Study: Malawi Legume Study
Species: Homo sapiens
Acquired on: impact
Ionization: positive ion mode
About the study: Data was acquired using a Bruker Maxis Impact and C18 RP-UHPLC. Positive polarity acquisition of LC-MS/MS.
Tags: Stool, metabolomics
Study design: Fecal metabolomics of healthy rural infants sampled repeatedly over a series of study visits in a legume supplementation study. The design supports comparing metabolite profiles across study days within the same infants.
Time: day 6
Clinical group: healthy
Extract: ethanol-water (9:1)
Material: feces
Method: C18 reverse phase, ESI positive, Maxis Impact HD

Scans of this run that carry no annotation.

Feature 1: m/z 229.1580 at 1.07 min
strong (>30%): 86.104 116.077 229.159
weak (<5%): 87.107 115.057 117.082 151.175 180.978 183.954 198.993

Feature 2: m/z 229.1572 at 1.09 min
strong (>30%): 86.104 116.076 229.160
medium (5-30%): 117.081
weak (<5%): 152.077 204.969

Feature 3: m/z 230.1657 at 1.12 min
strong (>30%): 86.104 116.076
weak (<5%): 87.105 116.132 116.150 117.076 157.022 183.149 191.045 214.102

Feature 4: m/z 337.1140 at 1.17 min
strong (>30%): 95.105 130.069 160.092 196.149 237.996 248.957 250.927 310.966 313.209 332.210

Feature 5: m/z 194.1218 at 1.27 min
strong (>30%): 194.122
medium (5-30%): 107.968 135.049 148.985 162.053 164.955 183.012 188.981 189.086 189.982

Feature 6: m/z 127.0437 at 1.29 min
strong (>30%): 84.967 127.043
medium (5-30%): 81.043 82.075 86.972 96.025 102.977 110.066

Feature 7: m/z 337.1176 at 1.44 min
strong (>30%): 137.001 214.080 224.042 232.933 240.085 244.979 304.924 330.090 331.084 332.940

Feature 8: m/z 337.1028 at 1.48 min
strong (>30%): 337.105
medium (5-30%): 109.075 159.113 247.895 254.877 255.052 257.252 303.705 323.990 325.655

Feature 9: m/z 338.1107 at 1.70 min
strong (>30%): 87.062 99.064 127.091 136.069 156.012 254.061 274.031 294.926 310.957 338.109

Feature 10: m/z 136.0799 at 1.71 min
strong (>30%): 136.080
medium (5-30%): 80.104 105.040 107.956 120.993

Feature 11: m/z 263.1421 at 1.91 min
strong (>30%): 116.077 120.087 263.143
medium (5-30%): 86.104 141.126 177.061 192.015 215.027 225.023 261.104

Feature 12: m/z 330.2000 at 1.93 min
strong (>30%): 86.104 110.078 156.081 183.155 211.147 274.163 330.197
medium (5-30%): 157.083 167.120 294.189

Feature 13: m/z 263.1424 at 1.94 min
strong (>30%): 116.077 120.087 263.141
medium (5-30%): 103.032 116.137 117.078 121.093 166.094 212.091 235.023

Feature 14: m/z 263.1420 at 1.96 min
strong (>30%): 116.077 120.087 263.142
medium (5-30%): 117.080 121.090 166.102 238.054
weak (<5%): 150.017 211.014 220.123

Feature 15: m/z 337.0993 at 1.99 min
strong (>30%): 86.105 97.001 144.998 178.936 201.027 216.064 247.005 253.726 330.122 331.206

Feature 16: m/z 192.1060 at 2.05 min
strong (>30%): 192.107
medium (5-30%): 135.050 168.046
weak (<5%): 95.054 122.077 124.029 146.911 149.088 167.972 168.982

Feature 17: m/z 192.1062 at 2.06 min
strong (>30%): 192.106
medium (5-30%): 150.094 167.980 168.953
weak (<5%): 84.961 97.073 117.064 131.078 149.091 183.044

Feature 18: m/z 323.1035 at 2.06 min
strong (>30%): 323.102
medium (5-30%): 98.078 148.083 157.110 164.166 173.029 193.107 225.081 230.144 300.898

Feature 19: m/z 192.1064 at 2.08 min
strong (>30%): 192.106
medium (5-30%): 117.061 134.064 139.007 159.006 167.979 170.048 174.099 180.113 181.067

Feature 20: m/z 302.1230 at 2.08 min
strong (>30%): 200.073 217.102 259.109 283.110
medium (5-30%): 171.074 172.084 181.955 201.076 260.109 302.121

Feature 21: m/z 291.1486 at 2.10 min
strong (>30%): 230.121 291.148
medium (5-30%): 123.067 233.115 245.109 257.108 261.096 273.929 275.111 275.131

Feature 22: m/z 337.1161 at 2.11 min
strong (>30%): 147.048 173.017 206.044 211.083 255.077 264.152 265.952 305.096 321.157 331.228

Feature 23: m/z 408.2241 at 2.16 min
strong (>30%): 118.093
medium (5-30%): 119.097 124.042 278.174 323.136 333.829 335.149 339.227 359.250 371.217

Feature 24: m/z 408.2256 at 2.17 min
strong (>30%): 118.092
medium (5-30%): 131.003 154.934 196.066 253.151 291.051 333.919 347.925 359.219 402.199

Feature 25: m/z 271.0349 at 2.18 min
strong (>30%): 156.016 271.034
medium (5-30%): 92.057 108.049 157.020
weak (<5%): 108.035 110.066 158.009 210.068 237.031

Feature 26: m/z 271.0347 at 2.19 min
strong (>30%): 156.017 271.034
medium (5-30%): 92.057 108.051 157.020
weak (<5%): 116.033 158.014

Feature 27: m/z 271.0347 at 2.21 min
strong (>30%): 156.016 271.035
medium (5-30%): 92.057 108.051 157.021
weak (<5%): 116.035 158.014

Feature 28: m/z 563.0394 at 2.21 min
strong (>30%): 293.016
medium (5-30%): 291.155 292.151 294.017 295.013 311.027 399.101
weak (<5%): 296.006 308.981 435.973

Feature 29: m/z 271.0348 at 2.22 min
strong (>30%): 156.017 271.035
medium (5-30%): 92.057 108.051 157.020
weak (<5%): 116.034 158.014

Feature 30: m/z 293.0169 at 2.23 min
strong (>30%): 291.147 293.019
medium (5-30%): 180.106 211.996 229.109 232.101 256.007 259.107 261.096 275.114

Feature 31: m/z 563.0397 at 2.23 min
strong (>30%): 293.017
medium (5-30%): 271.036 291.145 294.016 295.018 311.027
weak (<5%): 156.018 218.050 292.153 370.839

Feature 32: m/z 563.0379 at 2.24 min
strong (>30%): 293.018
medium (5-30%): 190.984 271.037 291.155 294.012 295.018 311.025 345.013 363.012
weak (<5%): 499.109

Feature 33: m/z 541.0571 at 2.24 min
strong (>30%): 156.017 271.033
medium (5-30%): 140.025 217.103 272.038 273.034 326.988 331.047 441.541 457.050

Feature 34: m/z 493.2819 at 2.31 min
strong (>30%): 493.287
medium (5-30%): 212.176 221.064 265.096 267.068 276.157 350.133 452.284 466.275 468.982

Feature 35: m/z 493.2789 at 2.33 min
strong (>30%): 493.283
medium (5-30%): 132.913 169.141 225.094 251.071 322.160 349.187 353.976 449.513 466.287

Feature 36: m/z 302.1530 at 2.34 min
strong (>30%): 159.097 285.128 302.149
medium (5-30%): 116.078 117.064 130.069 132.087 160.101 170.065 171.080

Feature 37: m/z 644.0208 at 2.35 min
strong (>30%): 168.911 185.034 239.075 248.955 289.189 379.774 424.508 429.911 519.712 597.498

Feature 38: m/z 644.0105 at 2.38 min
strong (>30%): 644.011
medium (5-30%): 177.057 389.066 439.526 493.856 510.267 517.388 520.090 537.173 620.599

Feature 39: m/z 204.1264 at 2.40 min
strong (>30%): 86.104 158.122
medium (5-30%): 102.061 132.108 133.092 159.133 204.129
weak (<5%): 179.952 181.116 182.993

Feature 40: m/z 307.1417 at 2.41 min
strong (>30%): 307.143
medium (5-30%): 119.074 171.007 183.986 206.087 243.091 245.075 259.122 263.089 275.116

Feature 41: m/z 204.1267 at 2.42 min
strong (>30%): 86.104 132.108 158.122 204.126
medium (5-30%): 105.006 181.117 186.115 195.058
weak (<5%): 86.997 181.957

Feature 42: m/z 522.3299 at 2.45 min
strong (>30%): 215.142 312.193 522.323
medium (5-30%): 167.124 195.117 211.146 308.199 409.241 410.255 488.252

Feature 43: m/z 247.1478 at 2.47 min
strong (>30%): 119.053 120.062 129.144 155.123 210.104 229.203 247.149
medium (5-30%): 130.148 175.071 209.098

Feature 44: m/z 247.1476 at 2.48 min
strong (>30%): 229.205 247.147
medium (5-30%): 84.090 112.120 119.051 129.144 146.042 155.122 203.100 210.107

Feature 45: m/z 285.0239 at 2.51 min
strong (>30%): 156.016 285.021
medium (5-30%): 92.055 108.051 130.025 158.015 223.029 236.025 269.130
weak (<5%): 113.064

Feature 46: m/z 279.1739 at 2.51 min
strong (>30%): 86.101 120.086 279.171
medium (5-30%): 87.106 104.061 133.102 231.938 233.114 240.948 253.145

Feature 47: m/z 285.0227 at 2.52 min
strong (>30%): 156.016 285.025
medium (5-30%): 92.055 108.051 157.018
weak (<5%): 82.984 126.110 130.022 158.009 250.959

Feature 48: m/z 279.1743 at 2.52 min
strong (>30%): 120.086 279.174
medium (5-30%): 86.106 121.093 162.066 166.093 208.052 253.928 263.161 271.196

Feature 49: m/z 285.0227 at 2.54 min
strong (>30%): 156.016 285.024
medium (5-30%): 92.056 108.051 130.022
weak (<5%): 93.065 157.013 158.016 250.051 280.049

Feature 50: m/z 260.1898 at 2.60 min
strong (>30%): 85.035 260.188
medium (5-30%): 86.038 86.106 201.113 221.935 226.060 234.070 254.936 256.965

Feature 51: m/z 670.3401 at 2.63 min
strong (>30%): 204.092 622.036
medium (5-30%): 138.059 144.071 171.119 186.079 199.113 407.171 545.293 546.289

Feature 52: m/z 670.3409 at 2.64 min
strong (>30%): 204.090
medium (5-30%): 138.062 168.075 205.093 276.173 312.200 531.080 553.264 622.026 668.376

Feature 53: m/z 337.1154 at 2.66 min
strong (>30%): 148.021 248.072 266.204 269.108 308.894 313.211 313.982 320.106 322.199 330.084

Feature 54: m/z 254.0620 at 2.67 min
strong (>30%): 156.016 254.061
medium (5-30%): 92.056 99.060 108.047 157.020 188.089
weak (<5%): 107.065 152.978 160.091

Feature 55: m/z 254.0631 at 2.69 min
strong (>30%): 156.017 254.061
medium (5-30%): 92.057 93.064 99.063 108.049 147.085 160.090 188.087
weak (<5%): 190.099

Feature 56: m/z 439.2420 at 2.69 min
strong (>30%): 147.049 204.106 292.204 439.247
medium (5-30%): 119.055 148.050 206.123 275.182 293.206 294.218

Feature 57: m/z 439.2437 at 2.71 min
strong (>30%): 147.050 204.106 292.202 439.244
medium (5-30%): 119.055 205.108 221.133 274.193 275.180 293.208

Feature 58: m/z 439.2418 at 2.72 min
strong (>30%): 147.049 204.105 292.203 439.243
medium (5-30%): 119.055 201.058 203.124 274.187 275.177 294.216

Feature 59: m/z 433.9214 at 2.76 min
strong (>30%): 119.056 147.050 204.105 275.179 292.207
medium (5-30%): 86.104 131.098 221.133 326.991 396.927

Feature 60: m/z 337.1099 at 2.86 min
strong (>30%): 337.108
medium (5-30%): 120.085 187.023 188.060 223.114 233.011 233.166 247.067 303.055 331.225
